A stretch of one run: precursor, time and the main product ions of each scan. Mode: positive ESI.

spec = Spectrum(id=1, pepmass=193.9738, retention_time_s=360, msms={58.0658: 0.268, 107.0493: 0.200, 135.0440: 1.000, 170.9578: 0.045})

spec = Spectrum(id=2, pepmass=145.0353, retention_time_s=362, msms={62.9297: 0.063, 78.9976: 0.061, 97.0079: 0.113, 121.9662: 0.142, 122.0193: 1.000, 145.0351: 0.212})

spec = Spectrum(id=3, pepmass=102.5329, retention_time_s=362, msms={56.9655: 1.000, 70.0130: 0.098, 79.0184: 0.333, 88.0235: 0.147})

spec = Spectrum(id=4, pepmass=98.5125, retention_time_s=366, msms={56.9655: 1.000, 70.0657: 0.042})

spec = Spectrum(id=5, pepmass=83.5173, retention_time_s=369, msms={51.8742: 0.182, 55.2937: 0.186, 56.0502: 1.000, 75.2813: 0.179})

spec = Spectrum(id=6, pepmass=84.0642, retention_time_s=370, msms={56.0502: 1.000})

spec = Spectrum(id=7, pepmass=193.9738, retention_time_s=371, msms={58.0658: 0.278, 107.0493: 0.204, 135.0440: 1.000})

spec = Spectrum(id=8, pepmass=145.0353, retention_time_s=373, msms={62.9297: 0.072, 78.9975: 0.065, 97.0079: 0.124, 121.9662: 0.176, 122.0193: 1.000, 145.0351: 0.200})

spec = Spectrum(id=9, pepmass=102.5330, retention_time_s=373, msms={56.9655: 1.000, 70.0132: 0.104, 79.0184: 0.504, 88.0235: 0.194})

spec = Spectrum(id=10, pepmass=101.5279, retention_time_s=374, msms={56.9655: 1.000, 59.0610: 0.042, 70.0131: 0.163, 79.0183: 0.480, 88.0235: 0.160})

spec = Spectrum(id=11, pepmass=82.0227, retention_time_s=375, msms={54.5780: 0.051, 56.9655: 1.000, 59.9480: 0.067, 67.5105: 0.134, 78.3405: 0.063})

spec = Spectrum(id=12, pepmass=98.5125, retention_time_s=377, msms={56.9655: 1.000, 57.0453: 0.046, 70.0656: 0.053})

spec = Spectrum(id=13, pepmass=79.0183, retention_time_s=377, msms={51.4181: 0.042, 61.0113: 0.218, 63.9984: 0.517, 79.0217: 1.000})

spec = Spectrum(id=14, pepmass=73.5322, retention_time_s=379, msms={50.4490: 0.060, 56.0502: 1.000, 56.0583: 0.252, 57.0342: 0.264, 57.0706: 0.294, 63.4373: 0.066})

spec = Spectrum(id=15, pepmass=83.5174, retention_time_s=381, msms={54.3500: 0.131, 55.8718: 0.131, 56.0504: 0.500, 69.1493: 0.149, 69.5556: 1.000, 69.5597: 0.672})

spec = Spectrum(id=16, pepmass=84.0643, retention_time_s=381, msms={56.0502: 1.000})

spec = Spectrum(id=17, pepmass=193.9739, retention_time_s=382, msms={58.0658: 0.273, 107.0494: 0.173, 135.0440: 1.000})

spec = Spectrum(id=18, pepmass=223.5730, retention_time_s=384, msms={56.9655: 0.182, 57.0706: 0.063, 95.0495: 0.079, 105.0337: 1.000, 113.9638: 0.064, 176.9805: 0.467, 177.9794: 0.084, 179.0020: 0.116, 197.0120: 0.495, 199.9962: 0.359, 200.9721: 0.070, 200.9963: 0.144, 215.0224: 0.146, 220.0278: 0.185})

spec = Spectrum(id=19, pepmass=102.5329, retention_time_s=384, msms={56.9655: 1.000, 70.0132: 0.140, 70.9891: 0.082, 79.0183: 0.469, 88.0236: 0.184})

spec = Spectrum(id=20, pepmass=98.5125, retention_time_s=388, msms={56.9655: 1.000, 57.0454: 0.045, 70.0657: 0.045})

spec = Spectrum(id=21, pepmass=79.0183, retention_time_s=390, msms={61.0114: 0.179, 62.6262: 0.040, 63.9984: 0.501, 70.5510: 0.172, 79.0217: 1.000})

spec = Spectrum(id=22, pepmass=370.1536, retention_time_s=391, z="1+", msms={98.9756: 0.813, 116.9860: 0.601, 124.0868: 0.093, 134.9964: 0.234, 140.0020: 0.102, 170.9964: 0.127, 189.0070: 1.000, 207.0178: 0.621, 212.0229: 0.351, 217.0015: 0.100, 230.0324: 0.106, 235.0124: 0.099, 329.1261: 0.240, 347.1364: 0.164})

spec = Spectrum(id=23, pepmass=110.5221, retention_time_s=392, msms={56.9655: 0.133, 60.0451: 0.079, 72.9377: 0.061, 77.9993: 0.120, 79.0183: 0.049, 87.0045: 1.000, 88.0046: 0.207, 88.0235: 0.128, 90.9478: 0.041, 96.0097: 0.111, 97.0098: 0.097, 99.0139: 0.073})

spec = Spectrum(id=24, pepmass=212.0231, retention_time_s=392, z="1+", msms={56.9655: 0.127, 84.9601: 0.099, 88.9529: 0.325, 98.9756: 1.000, 106.9633: 0.053, 116.9860: 0.825, 134.9965: 0.447, 140.0016: 0.199, 147.9899: 0.085, 158.0121: 0.147, 189.0069: 0.574, 207.0173: 0.330, 212.0230: 0.205})

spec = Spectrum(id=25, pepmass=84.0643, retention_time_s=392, msms={56.0502: 1.000})

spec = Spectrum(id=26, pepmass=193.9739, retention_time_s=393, msms={58.0658: 0.246, 107.0493: 0.172, 135.0440: 1.000})

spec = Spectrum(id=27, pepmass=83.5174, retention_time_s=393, msms={53.8435: 0.168, 54.4103: 0.192, 56.0501: 1.000, 65.6227: 0.165, 66.5815: 0.164, 67.1916: 0.161, 79.6699: 0.220})

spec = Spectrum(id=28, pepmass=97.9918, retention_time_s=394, msms={56.9655: 1.000, 70.0657: 0.060})

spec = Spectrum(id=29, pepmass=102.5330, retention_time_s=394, msms={56.9655: 1.000, 70.0132: 0.108, 79.0184: 0.407, 88.0235: 0.171})

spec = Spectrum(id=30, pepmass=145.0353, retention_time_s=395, msms={62.9297: 0.126, 78.9976: 0.061, 97.0079: 0.118, 121.9663: 0.282, 122.0193: 1.000, 145.0351: 0.226})

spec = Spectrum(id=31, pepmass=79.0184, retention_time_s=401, msms={61.0113: 0.253, 62.0194: 0.043, 63.9983: 0.417, 79.0217: 1.000})

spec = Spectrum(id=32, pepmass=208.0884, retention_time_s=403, msms={56.9655: 0.043, 84.9601: 1.000, 102.9705: 0.156, 125.9862: 0.188, 143.9967: 0.243, 167.0127: 0.102})

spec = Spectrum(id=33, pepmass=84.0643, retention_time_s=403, msms={56.0502: 1.000})

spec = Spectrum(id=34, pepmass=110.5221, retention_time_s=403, msms={56.9655: 0.104, 60.0451: 0.058, 72.9376: 0.061, 77.9992: 0.137, 79.0183: 0.049, 87.0044: 1.000, 88.0046: 0.209, 88.0235: 0.138, 90.9480: 0.046, 96.0097: 0.102, 97.0098: 0.120, 97.0287: 0.043, 99.0142: 0.074})

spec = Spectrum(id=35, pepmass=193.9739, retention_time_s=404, msms={58.0658: 0.251, 107.0494: 0.168, 135.0441: 1.000})

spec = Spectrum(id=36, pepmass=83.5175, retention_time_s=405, msms={56.0502: 1.000, 62.8472: 0.392, 66.2360: 0.374})

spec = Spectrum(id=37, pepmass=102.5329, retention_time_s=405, msms={56.9655: 1.000, 70.0132: 0.120, 79.0184: 0.573, 88.0235: 0.197})

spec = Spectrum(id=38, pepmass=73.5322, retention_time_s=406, msms={56.0502: 1.000, 56.5177: 0.058, 57.0118: 0.057, 57.0342: 0.279, 57.0535: 0.062, 57.0706: 0.097, 60.2001: 0.064})

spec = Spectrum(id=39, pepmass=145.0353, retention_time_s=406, msms={60.9870: 0.048, 62.9297: 0.161, 78.9975: 0.064, 84.9602: 0.041, 97.0079: 0.137, 103.9555: 0.044, 104.0087: 0.043, 121.9662: 0.388, 122.0193: 1.000, 145.0350: 0.248})

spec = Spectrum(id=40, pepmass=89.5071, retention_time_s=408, msms={61.0290: 0.082, 70.0655: 0.080, 72.0449: 0.101, 72.0813: 1.000})

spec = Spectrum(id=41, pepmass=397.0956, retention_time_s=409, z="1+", msms={56.9655: 0.150, 91.0546: 1.000, 131.0380: 0.042, 149.0484: 0.098, 197.0120: 0.058, 253.0744: 0.204, 271.0844: 0.084, 276.0901: 0.058, 279.0539: 0.128, 297.0637: 0.230, 302.0698: 0.055, 320.0798: 0.042, 397.0948: 0.198})

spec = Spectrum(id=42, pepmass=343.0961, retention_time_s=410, msms={56.9655: 0.564, 105.0337: 0.490, 131.0379: 0.174, 147.0330: 0.119, 149.0484: 0.318, 163.0751: 0.385, 197.0122: 0.286, 253.0743: 0.690, 271.0849: 0.259, 276.0901: 0.160, 279.0533: 0.461, 297.0639: 1.000, 302.0693: 0.276, 320.0798: 0.207})

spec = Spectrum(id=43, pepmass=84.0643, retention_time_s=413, msms={56.0502: 1.000})

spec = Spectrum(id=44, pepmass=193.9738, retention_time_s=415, msms={58.0658: 0.266, 107.0494: 0.178, 135.0441: 1.000})

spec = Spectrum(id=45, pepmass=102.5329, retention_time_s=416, msms={56.9655: 1.000, 70.0132: 0.132, 79.0184: 0.471, 88.0234: 0.177})

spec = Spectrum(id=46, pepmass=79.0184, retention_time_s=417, msms={51.4415: 0.044, 53.5804: 0.041, 61.0114: 0.226, 63.9984: 0.436, 70.4343: 0.084, 70.4380: 0.263, 79.0218: 1.000})

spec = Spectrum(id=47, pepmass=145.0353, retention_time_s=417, msms={62.9297: 0.258, 78.9976: 0.077, 84.9603: 0.044, 97.0079: 0.106, 103.9557: 0.074, 121.9662: 0.520, 122.0193: 1.000, 145.0352: 0.228})

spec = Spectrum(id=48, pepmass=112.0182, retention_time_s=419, msms={56.9655: 0.153, 77.0133: 0.438, 84.0811: 0.095, 86.0184: 0.243, 89.0023: 1.000, 95.0245: 0.073, 98.0074: 0.599, 100.0294: 0.064, 112.0181: 0.071})

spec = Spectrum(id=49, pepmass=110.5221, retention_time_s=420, msms={56.9655: 0.076, 72.9376: 0.057, 77.9992: 0.147, 79.0185: 0.041, 87.0044: 1.000, 88.0046: 0.219, 88.0235: 0.095, 90.9481: 0.047, 96.0096: 0.103, 97.0098: 0.106, 99.0140: 0.081})

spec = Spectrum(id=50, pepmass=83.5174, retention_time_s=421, msms={55.7386: 0.128, 56.0501: 0.351, 62.9942: 0.136, 69.7213: 1.000, 69.7255: 0.372, 70.8689: 0.122, 76.8514: 0.134})

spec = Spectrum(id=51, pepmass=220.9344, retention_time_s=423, msms={56.9655: 0.087, 57.0705: 0.128, 90.9770: 1.000, 174.9846: 0.118, 198.0008: 0.071})

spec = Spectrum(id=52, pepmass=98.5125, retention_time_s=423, msms={56.9655: 1.000, 70.0657: 0.084})

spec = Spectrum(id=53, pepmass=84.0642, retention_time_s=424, msms={56.0502: 1.000})

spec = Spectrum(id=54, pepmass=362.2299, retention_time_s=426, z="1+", msms={77.0170: 0.014, 292.9050: 0.027, 310.9139: 0.027, 320.9007: 0.106, 324.3623: 0.065, 338.9110: 0.150, 362.2297: 1.000})

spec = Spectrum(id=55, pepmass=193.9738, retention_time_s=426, msms={58.0658: 0.258, 107.0493: 0.187, 135.0440: 1.000})

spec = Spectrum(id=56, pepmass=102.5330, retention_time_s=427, msms={56.9655: 1.000, 70.0131: 0.142, 79.0184: 0.431, 88.0235: 0.161})

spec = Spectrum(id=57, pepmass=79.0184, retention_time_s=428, msms={52.5387: 0.048, 54.9664: 0.043, 61.0114: 0.174, 62.0192: 0.051, 63.9985: 0.363, 69.8120: 0.039, 70.9286: 0.187, 79.0217: 1.000})

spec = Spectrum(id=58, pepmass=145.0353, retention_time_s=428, msms={62.9297: 0.399, 78.9976: 0.053, 84.9603: 0.066, 97.0079: 0.143, 103.9559: 0.115, 121.9662: 0.950, 122.0193: 1.000, 145.0351: 0.310})

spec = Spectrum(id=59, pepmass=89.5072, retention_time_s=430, msms={61.0290: 0.111, 70.0655: 0.042, 72.0449: 0.115, 72.0813: 1.000})

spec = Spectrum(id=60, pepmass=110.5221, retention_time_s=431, msms={56.9655: 0.089, 60.0451: 0.042, 72.9376: 0.063, 77.9992: 0.129, 87.0044: 1.000, 88.0046: 0.232, 88.0235: 0.077, 96.0097: 0.107, 97.0098: 0.117, 99.0139: 0.090})

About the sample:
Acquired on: Q Exactive Plus
Preparation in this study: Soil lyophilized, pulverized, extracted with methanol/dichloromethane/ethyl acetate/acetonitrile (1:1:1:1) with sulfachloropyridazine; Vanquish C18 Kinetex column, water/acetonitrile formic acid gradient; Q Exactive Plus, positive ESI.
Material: backyard soil
Method: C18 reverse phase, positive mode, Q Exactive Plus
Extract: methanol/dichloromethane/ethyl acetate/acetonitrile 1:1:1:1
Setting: city: Thomaston
State: GA
Study: Universtiy of Oklahoma USA soils 2019
Accession: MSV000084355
